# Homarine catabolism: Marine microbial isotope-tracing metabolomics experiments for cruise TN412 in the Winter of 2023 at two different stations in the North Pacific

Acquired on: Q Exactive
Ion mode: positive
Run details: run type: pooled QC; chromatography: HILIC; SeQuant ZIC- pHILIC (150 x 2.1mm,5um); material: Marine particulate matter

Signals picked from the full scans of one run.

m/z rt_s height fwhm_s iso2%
197.992 901 4.2e4 30 -
223.005 902 1.4e5 32 -
535.507 902 1.3e5 8 -
699.907 902 5.0e4 14 -
369.955 902 3.7e4 16 -
294.975 903 3.0e5 25 -
82.538 903 2.4e5 48 -
232.991 903 1.8e5 14 -
116.001 903 1.8e5 15 -
252.964 903 1.6e5 19 21
367.958 903 1.6e5 16 -
135.032 903 1.2e5 15 -
345.989 903 1.1e5 11 -
880.488 903 1.1e5 7 39
250.026 903 1.1e5 15 -
293.991 903 9.0e4 21 -
823.491 903 8.1e4 5 -
765.993 903 6.3e4 6 -
577.973 903 6.2e4 10 -
319.988 903 5.3e4 27 -
711.891 903 4.6e4 17 -
593.503 903 4.6e4 10 -
708.497 903 4.6e4 7 -
711.991 903 4.5e4 13 -
709.496 903 3.9e4 5 -
701.955 903 3.7e4 9 -
83.038 903 3.4e4 18 -
816.950 903 3.1e4 7 -
650.501 904 2.9e5 11 -
810.907 904 2.8e5 13 48
575.977 904 2.7e5 12 -
460.983 904 2.6e5 11 -
765.494 904 2.6e5 12 -
365.011 904 2.4e5 13 -
766.493 904 2.1e5 6 -
366.909 904 1.2e5 15 -
249.020 904 1.1e5 13 -
134.025 904 9.8e4 14 -
481.903 904 9.7e4 12 -
252.977 904 8.3e4 23 -
690.971 904 6.8e4 11 -
596.897 904 6.5e4 12 -
103.051 904 5.3e4 41 -
584.913 904 4.9e4 13 -
759.452 904 4.2e4 7 -
235.950 904 4.1e4 21 -
462.979 904 4.1e4 11 -
814.901 904 3.9e4 12 -
231.994 904 3.9e4 8 -
597.958 904 3.4e4 18 -
317.991 905 2.5e5 24 -
448.899 905 1.2e5 17 -
94.546 905 1.0e5 8 -
364.014 905 6.6e4 12 -
469.919 905 5.8e4 16 -
651.001 905 5.3e4 8 -
96.081 905 5.0e4 49 -
105.045 905 3.6e4 52 -
60.058 905 3.3e4 8 -
179.981 906 1.5e5 31 -
292.942 906 1.2e5 22 -
134.027 906 9.8e4 15 -
468.923 906 6.6e4 15 -
284.295 906 6.5e4 68 -
91.543 906 6.0e4 14 -
596.997 906 5.0e4 9 -
495.869 906 4.9e4 16 -
678.887 906 3.5e4 9 -
111.039 906 3.5e4 16 -
651.499 907 1.4e5 13 -
450.896 907 4.6e4 14 -
195.959 907 4.0e4 19 -
482.966 907 3.4e4 15 -
95.044 908 1.3e5 35 -
161.970 908 1.1e5 24 -
178.997 908 4.3e4 14 -
205.001 908 3.0e4 29 -
136.062 908 2.9e4 36 -
270.975 909 4.7e4 15 -
215.164 909 3.6e4 49 -
383.218 909 2.8e4 6 -
246.021 910 2.2e5 30 -
260.001 910 8.3e4 28 -
163.075 910 3.7e4 47 -
98.985 910 3.4e4 36 -
203.998 911 3.0e5 29 -
296.972 911 7.4e4 24 -
241.003 911 5.3e4 46 -
228.232 911 5.2e4 10 -
236.985 912 4.5e4 32 -
333.969 912 3.0e4 21 -
245.025 913 1.7e5 30 -
318.992 913 4.5e4 24 -
60.058 913 4.4e4 17 -
73.532 913 4.4e4 21 -
367.971 913 3.4e4 22 -
177.948 913 3.1e4 29 -
88.113 914 5.2e4 64 -
95.050 915 1.5e5 21 -
77.039 915 4.6e4 16 -
817.947 915 2.8e4 12 -
234.185 917 3.1e4 27 -
92.037 919 3.3e5 8 -
223.977 920 1.9e5 185 -
124.087 920 1.2e5 25 -
266.977 921 3.3e4 32 -
94.546 923 6.0e4 21 -
215.089 924 5.2e4 10 -
343.295 924 3.3e4 12 -
83.061 928 3.6e5 89 -
94.546 928 7.3e4 21 -
81.045 928 4.5e4 40 -
496.866 929 6.8e4 15 -
73.065 929 5.6e4 132 -
368.097 929 3.5e4 91 -
95.050 930 1.6e5 12 -
494.869 930 1.3e5 40 -
470.882 930 8.0e4 19 -
60.058 930 3.3e4 8 -
511.895 931 3.2e4 15 -
312.041 932 4.6e4 35 -
700.865 932 3.4e4 17 -
420.901 933 1.2e5 21 -
384.934 933 8.1e4 31 46
269.035 933 7.5e4 378 -
422.898 933 5.6e4 16 -
396.914 933 4.4e4 17 -
77.039 934 4.5e4 8 -
281.920 934 3.5e4 29 -
82.538 935 1.9e5 13 -
143.030 935 6.5e4 147 -
340.944 935 3.1e4 25 -
322.946 937 3.0e4 33 -
268.992 938 4.9e4 12 -
421.902 939 3.7e4 25 -
412.929 939 3.2e4 14 -
486.897 939 2.9e4 14 -
77.039 939 4.6e4 9 -
253.016 939 3.0e4 17 -
309.041 940 2.1e5 121 -
195.025 940 1.5e5 13 -
442.883 940 3.7e4 16 -
92.037 942 3.3e5 31 -
61.040 942 3.2e5 13 -
468.904 942 3.2e4 36 -
62.061 943 2.6e5 4 -
94.546 943 7.0e4 15 -
60.058 944 4.2e4 12 -
97.992 945 3.2e5 25 -
363.960 946 3.5e4 29 -
88.076 947 2.0e5 6 -
62.061 948 2.8e5 9 -
95.050 949 1.4e5 5 -
99.056 949 7.8e4 87 -
244.975 949 3.2e4 36 -
242.977 950 1.1e5 56 -
201.963 950 3.2e4 45 -
224.979 951 1.2e5 65 -
60.058 951 3.9e4 19 -
304.977 951 3.8e4 29 -
95.050 953 1.3e5 5 -
94.546 953 7.2e4 9 -
260.988 955 5.6e4 60 -
92.037 956 3.0e5 36 -
95.050 957 1.7e5 10 -
258.955 957 3.6e4 21 -
348.967 958 7.7e4 67 -
259.954 958 3.6e4 46 -
243.978 958 3.2e4 53 -
284.004 964 7.8e4 53 -
341.994 964 3.3e4 50 -
82.538 965 2.2e5 55 -
282.970 965 6.5e4 60 -
450.948 965 2.9e4 29 -
97.992 966 3.3e5 17 -
241.943 966 6.9e4 38 -
86.097 966 6.2e4 100 -
350.965 966 3.0e4 34 -
94.546 967 6.1e4 15 -
223.945 967 3.6e4 40 -
400.244 967 3.0e4 106 -
62.061 968 3.0e5 102 -
77.039 968 4.7e4 37 -
60.058 969 3.6e4 7 -
95.050 973 1.7e5 12 -
107.071 973 4.0e4 110 -
97.992 975 3.4e5 5 -
88.076 976 2.1e5 54 -
308.091 977 4.3e4 11 -
60.058 978 3.5e4 5 -
95.050 980 1.5e5 5 -
126.041 980 6.1e4 73 -
124.087 982 1.2e5 153 -
354.099 983 3.1e4 41 -
73.065 990 5.8e4 81 -
94.546 991 7.2e4 25 -
189.160 994 4.4e4 13 -
60.058 996 4.2e4 12 -
92.037 998 2.8e5 33 -
116.071 999 7.0e4 10 -
